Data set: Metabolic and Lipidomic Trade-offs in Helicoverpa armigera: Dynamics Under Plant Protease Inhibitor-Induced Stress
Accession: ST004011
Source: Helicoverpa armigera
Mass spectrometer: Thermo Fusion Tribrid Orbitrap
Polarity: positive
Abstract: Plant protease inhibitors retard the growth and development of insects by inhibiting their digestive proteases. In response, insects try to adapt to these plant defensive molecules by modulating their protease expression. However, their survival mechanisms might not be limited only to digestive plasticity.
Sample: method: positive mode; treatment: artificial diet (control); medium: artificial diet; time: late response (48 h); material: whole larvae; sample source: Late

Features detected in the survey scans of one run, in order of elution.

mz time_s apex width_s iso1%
384.769 32 1.7e5 4 66
365.103 32 1.0e5 6 -
282.112 33 7.5e5 12 23
254.159 33 6.3e5 8 -
267.143 33 5.5e5 12 12
266.158 33 5.3e5 6 -
485.355 33 4.8e5 6 34
331.104 33 3.2e5 6 31
521.332 33 2.7e5 4 -
595.190 33 2.5e5 14 27
593.229 33 1.9e5 8 -
559.233 33 1.6e5 8 -
561.202 33 1.5e5 12 -
278.121 33 1.5e5 6 -
280.137 33 1.4e5 8 -
319.147 33 1.1e5 4 -
262.127 33 1.1e5 8 -
707.331 33 1.1e5 6 -
364.159 33 8.3e4 8 -
723.435 33 8.1e4 6 -
357.174 33 7.9e4 6 -
290.121 33 7.4e4 6 -
579.213 33 6.2e4 6 -
694.417 33 5.7e4 6 -
377.189 33 5.4e4 6 -
381.184 33 5.2e4 6 -
330.163 33 4.7e4 6 -
494.183 35 5.7e5 8 29
440.211 35 4.8e5 8 18
649.351 35 2.0e5 10 30
273.046 35 1.9e5 7 -
476.303 35 1.8e5 10 -
268.102 35 1.7e5 10 -
635.336 35 1.6e5 8 -
402.123 35 1.5e5 15 -
592.220 35 1.4e5 6 -
553.294 35 1.3e5 12 -
337.158 35 1.3e5 8 -
399.221 35 1.3e5 10 -
448.226 35 1.3e5 10 -
520.329 35 1.2e5 10 -
608.381 35 1.0e5 6 -
610.316 35 8.9e4 6 -
553.258 35 8.1e4 6 -
325.110 35 8.1e4 6 -
453.340 35 7.6e4 12 -
273.142 35 7.3e4 10 -
578.210 35 7.0e4 12 -
434.210 35 6.9e4 6 -
260.158 35 6.9e4 8 -
627.162 35 6.6e4 12 -
456.206 35 6.5e4 6 -
364.195 35 6.4e4 12 -
537.263 35 6.3e4 10 -
440.247 35 6.2e4 6 -
560.324 35 6.2e4 6 -
455.211 35 6.1e4 6 -
604.350 35 6.1e4 8 -
328.148 35 6.0e4 6 -
332.179 35 5.8e4 8 -
472.272 35 5.7e4 8 -
414.232 35 5.4e4 6 -
286.138 35 5.2e4 8 -
456.242 35 5.2e4 7 -
510.178 35 5.2e4 6 -
652.408 35 5.1e4 8 -
381.204 35 4.8e4 8 -
255.132 35 4.7e4 10 -
274.174 35 4.5e4 8 -
294.152 37 5.9e5 10 15
307.042 37 3.8e5 9 -
261.129 37 3.5e5 11 -
280.090 37 3.2e5 10 -
351.173 37 3.1e5 8 -
397.205 37 2.9e5 13 13
459.303 37 2.1e5 15 -
279.132 37 2.1e5 12 -
261.142 37 2.0e5 12 -
276.142 37 1.7e5 12 -
388.251 37 1.7e5 14 -
395.092 37 1.7e5 7 -
432.277 37 1.5e5 12 -
381.077 37 1.5e5 7 -
316.184 37 1.4e5 12 -
260.051 37 1.3e5 11 -
286.174 37 1.3e5 14 -
344.225 37 1.3e5 14 -
328.137 37 1.3e5 12 -
300.199 37 1.3e5 11 -
345.056 37 1.2e5 9 -
322.052 37 1.2e5 7 -
330.200 37 1.2e5 12 -
355.195 37 1.2e5 12 -
363.174 37 1.1e5 14 -
272.158 37 1.1e5 12 -
564.355 37 1.0e5 8 -
378.200 37 9.8e4 9 -
343.195 37 9.7e4 10 -
288.190 37 9.4e4 20 -
478.167 37 8.7e4 9 -
391.205 37 8.6e4 12 -
371.226 37 8.5e4 14 -
327.199 37 8.4e4 12 -
344.131 37 8.3e4 8 -
357.211 37 8.0e4 8 -
302.169 37 7.6e4 10 -
326.169 37 7.4e4 12 -
673.291 37 7.1e4 11 -
460.226 37 6.8e4 12 -
295.163 37 6.7e4 9 -
287.158 37 6.0e4 12 -
343.159 37 5.9e4 6 -
441.231 37 5.9e4 8 -
345.163 37 5.7e4 10 -
359.226 37 5.5e4 9 -
344.179 37 5.5e4 8 -
393.220 37 5.2e4 10 -
399.257 37 5.2e4 9 -
511.247 37 5.1e4 8 -
415.252 37 4.4e4 10 -
257.991 39 5.7e5 7 -
282.046 39 4.7e5 9 -
283.173 39 3.9e5 13 -
515.113 39 3.8e5 9 -
365.155 39 3.6e5 9 -
409.181 39 3.1e5 9 -
453.206 39 3.0e5 7 -
257.145 39 2.7e5 9 -
497.232 39 2.0e5 7 -
541.258 39 1.9e5 7 -
452.247 39 1.7e5 14 -
269.159 39 1.7e5 15 -
394.181 39 1.6e5 7 -
281.159 39 1.4e5 17 -
585.284 39 1.2e5 7 -
328.221 39 1.2e5 13 -
350.241 39 1.1e5 9 -
258.143 39 1.1e5 14 -
341.179 39 9.4e4 10 -
399.125 39 8.0e4 10 -
384.210 39 7.9e4 14 -
314.169 39 7.6e4 12 -
629.310 39 7.5e4 7 -
490.203 39 6.8e4 9 -
433.026 39 5.6e4 7 -
284.158 39 5.5e4 12 -
265.153 39 5.1e4 9 -
665.382 39 4.7e4 7 -
467.237 39 4.2e4 14 -
265.110 40 8.9e5 14 14
572.244 40 7.9e5 11 27
415.098 40 6.3e5 9 14
371.237 40 6.0e5 9 16
382.188 40 3.7e5 9 24
263.137 40 3.1e5 11 -
255.216 40 2.4e5 11 -
375.127 40 2.1e5 13 -
610.200 40 2.1e5 9 -
239.147 40 1.9e5 13 -
305.064 40 1.8e5 7 -
497.259 40 1.6e5 11 -
601.174 40 1.6e5 9 -
326.205 40 1.5e5 15 -
344.299 40 1.3e5 7 -
378.140 40 1.3e5 9 -
360.189 40 1.2e5 9 -
335.143 40 1.1e5 12 -
413.083 40 8.6e4 9 -
279.168 40 8.5e4 9 -
310.174 40 8.3e4 11 -
358.195 40 7.3e4 12 -
324.129 40 7.2e4 11 -
594.225 40 7.1e4 7 -
328.184 40 7.1e4 12 -
378.211 40 6.7e4 14 -
272.195 40 6.7e4 15 -
499.274 40 6.3e4 9 -
385.242 40 6.0e4 10 -
483.073 40 5.9e4 9 -
302.205 40 5.3e4 14 -
364.220 40 4.9e4 10 -
300.153 40 4.9e4 10 -
457.288 40 4.4e4 9 -
285.098 42 9.3e5 9 14
349.160 42 6.8e5 9 18
283.049 42 6.8e5 11 8
331.126 42 3.9e5 11 23
265.127 42 3.2e5 15 -
413.128 42 3.0e5 11 -
369.210 42 2.8e5 9 -
312.189 42 1.9e5 13 -
461.319 42 1.7e5 15 -
340.184 42 1.7e5 11 -
342.200 42 1.6e5 11 -
439.252 42 1.6e5 11 -
297.099 42 1.6e5 9 -
475.334 42 1.6e5 13 -
259.983 42 1.5e5 9 -
275.242 42 1.5e5 11 -
387.152 42 1.5e5 17 -
306.211 42 1.4e5 11 -
267.205 42 1.3e5 11 -
263.094 42 1.3e5 11 -
273.226 42 1.2e5 9 -
425.108 42 1.1e5 9 -
353.162 42 1.1e5 14 -
366.211 42 1.1e5 15 -
342.236 42 1.0e5 9 -
301.174 42 9.8e4 11 -
449.167 42 9.7e4 9 -
329.108 42 9.5e4 9 -
291.118 42 9.1e4 9 -
393.186 42 9.0e4 7 -
361.097 42 8.3e4 12 -
421.136 42 8.2e4 11 -
314.084 42 7.8e4 14 -
375.139 42 7.7e4 9 -
256.164 42 7.0e4 9 -
316.209 42 6.8e4 15 -
268.164 42 6.7e4 15 -
477.207 42 6.7e4 7 -
288.201 42 6.0e4 9 -
340.257 42 5.8e4 12 -
468.376 42 5.8e4 9 -
313.066 42 5.6e4 7 -
372.256 42 5.2e4 9 -
665.285 42 4.7e4 11 -
305.134 44 5.3e5 9 -
372.189 44 4.6e5 9 19
328.230 44 4.3e5 9 -
531.253 44 2.9e5 11 25
267.178 44 2.9e5 7 -
387.139 44 2.8e5 11 -
299.253 44 2.7e5 13 -
311.204 44 2.1e5 9 -
554.251 44 2.1e5 9 -
417.329 44 2.0e5 11 -
484.298 44 1.6e5 9 -
345.128 44 1.5e5 9 -
435.282 44 1.4e5 11 -
431.156 44 1.3e5 11 -
460.287 44 1.3e5 11 -
260.195 44 1.2e5 15 -
389.273 44 1.1e5 11 -
300.190 44 1.1e5 15 -
401.191 44 9.8e4 13 -
284.205 44 8.9e4 7 -
399.319 44 8.7e4 13 -
314.205 44 8.6e4 17 -
324.189 44 8.2e4 9 -
432.293 44 8.1e4 15 -
496.299 44 7.8e4 9 -
592.207 44 7.6e4 9 -
332.215 44 7.6e4 14 -
409.264 44 7.5e4 11 -
341.205 44 7.3e4 13 -
462.303 44 7.0e4 13 -
515.279 44 6.8e4 7 -
426.222 44 6.5e4 7 -
302.194 44 6.1e4 15 -
255.143 44 6.1e4 11 -
371.144 44 6.0e4 7 -
338.205 44 6.0e4 7 -
353.133 44 5.8e4 7 -
508.308 44 5.7e4 9 -
318.200 44 5.5e4 15 -
253.128 44 5.3e4 15 -
415.277 44 4.7e4 11 -
357.237 44 4.3e4 11 -
533.322 46 9.0e5 9 33
466.288 46 4.7e5 9 24
516.295 46 2.9e5 9 -
510.324 46 2.5e5 11 -
393.201 46 2.0e5 15 31
479.248 46 1.9e5 17 31
429.329 46 1.9e5 9 -
351.200 46 1.7e5 9 -
409.303 46 1.6e5 11 -
411.319 46 1.6e5 11 -
397.159 46 1.4e5 13 -
408.212 46 1.3e5 13 -
399.175 46 1.2e5 15 -
498.285 46 1.1e5 7 -
329.134 46 9.1e4 13 -
457.217 46 8.0e4 13 -
357.165 46 7.6e4 9 -
340.221 46 7.5e4 9 -
425.190 46 7.2e4 11 -
315.154 46 6.9e4 19 -
288.178 46 6.5e4 7 -
375.190 46 6.1e4 15 -
413.227 46 5.9e4 9 -
412.243 48 1.0e6 11 23
441.293 48 4.4e5 15 26
943.520 48 4.2e5 11 57
273.183 48 4.0e5 15 23
423.282 48 3.6e5 17 28
279.089 48 3.1e5 7 -
367.137 48 2.5e5 11 -
311.123 48 2.5e5 13 -
510.279 48 1.9e5 11 -
433.172 48 1.8e5 13 -
439.206 48 1.7e5 15 -
414.258 48 1.5e5 9 -
330.194 48 1.2e5 7 -
327.155 48 1.2e5 17 -
323.183 48 1.2e5 13 -
345.225 48 1.1e5 13 -
475.287 48 1.1e5 9 -
448.205 48 1.1e5 11 -
508.263 48 1.0e5 18 -
255.172 48 9.7e4 9 -
256.189 48 9.2e4 11 -
455.201 48 8.7e4 11 -
337.139 48 8.7e4 13 -
405.092 48 8.5e4 7 -
373.267 48 7.8e4 17 -
529.323 48 7.5e4 13 -
548.235 48 7.4e4 9 -
305.172 48 6.4e4 13 -
464.297 48 6.4e4 7 -
482.248 48 4.9e4 9 -
443.237 50 9.7e5 11 22
320.216 50 8.7e5 20 14
385.196 50 8.6e5 15 20
395.216 50 7.7e5 11 21
552.326 50 7.0e5 11 27
344.209 50 6.0e5 9 21
331.245 50 5.9e5 18 -
381.165 50 5.8e5 13 22
307.188 50 4.1e5 17 23
325.199 50 3.8e5 13 -
327.214 50 3.8e5 18 -
313.139 50 3.6e5 11 18
308.220 50 2.9e5 9 -
422.308 50 2.8e5 11 -
356.277 50 2.6e5 20 -
387.211 50 2.5e5 11 -
590.281 50 2.2e5 9 -
367.206 50 2.1e5 18 -
328.222 50 2.1e5 7 -
410.227 50 1.9e5 13 -
289.178 50 1.8e5 17 -
444.293 50 1.8e5 17 -
257.173 50 1.7e5 13 -
349.256 50 1.6e5 11 -
290.205 50 1.4e5 15 -
222.028 50 1.4e5 18 -
460.323 50 1.4e5 9 -
358.139 50 1.4e5 7 -
590.222 50 1.3e5 7 -
377.206 50 1.3e5 11 -
396.269 50 1.2e5 13 -
269.173 50 1.1e5 15 -
287.183 50 9.3e4 9 -
568.321 50 9.3e4 11 -
494.308 50 9.3e4 9 -
442.277 50 9.0e4 15 -
343.209 50 8.5e4 9 -
343.186 50 8.3e4 7 -
364.267 50 8.2e4 7 -
387.271 50 8.1e4 11 -
285.108 50 8.0e4 9 -
405.141 50 7.5e4 11 -
458.308 50 7.5e4 13 -
407.216 50 7.1e4 13 -
430.277 50 7.0e4 9 -
440.298 50 6.8e4 7 -
255.157 50 6.5e4 20 -
307.129 50 5.8e4 15 -
418.277 50 5.8e4 15 -
416.261 50 5.7e4 11 -
411.211 50 5.7e4 17 -
444.329 50 5.0e4 11 -
552.266 52 7.1e5 9 24
462.339 52 6.6e5 9 28
407.157 52 5.1e5 11 21
363.154 52 4.9e5 13 21
446.308 52 4.7e5 11 26
448.324 52 4.5e5 9 26
346.256 52 4.1e5 20 15
496.324 52 3.6e5 9 30
398.287 52 3.5e5 11 24
391.183 52 3.4e5 15 16
441.222 52 3.1e5 13 -
341.170 52 3.0e5 11 -
358.256 52 2.5e5 11 -
420.292 52 2.4e5 11 -
347.240 52 2.3e5 17 -
458.344 52 2.3e5 11 -
339.154 52 2.2e5 15 -
512.295 52 2.2e5 9 -
369.221 52 2.1e5 17 -
427.263 52 2.1e5 13 -
470.306 52 1.5e5 7 -
393.308 52 1.3e5 11 -
334.293 52 1.3e5 7 -
351.250 52 1.3e5 17 -
285.204 52 1.2e5 15 -
385.340 52 1.2e5 11 -
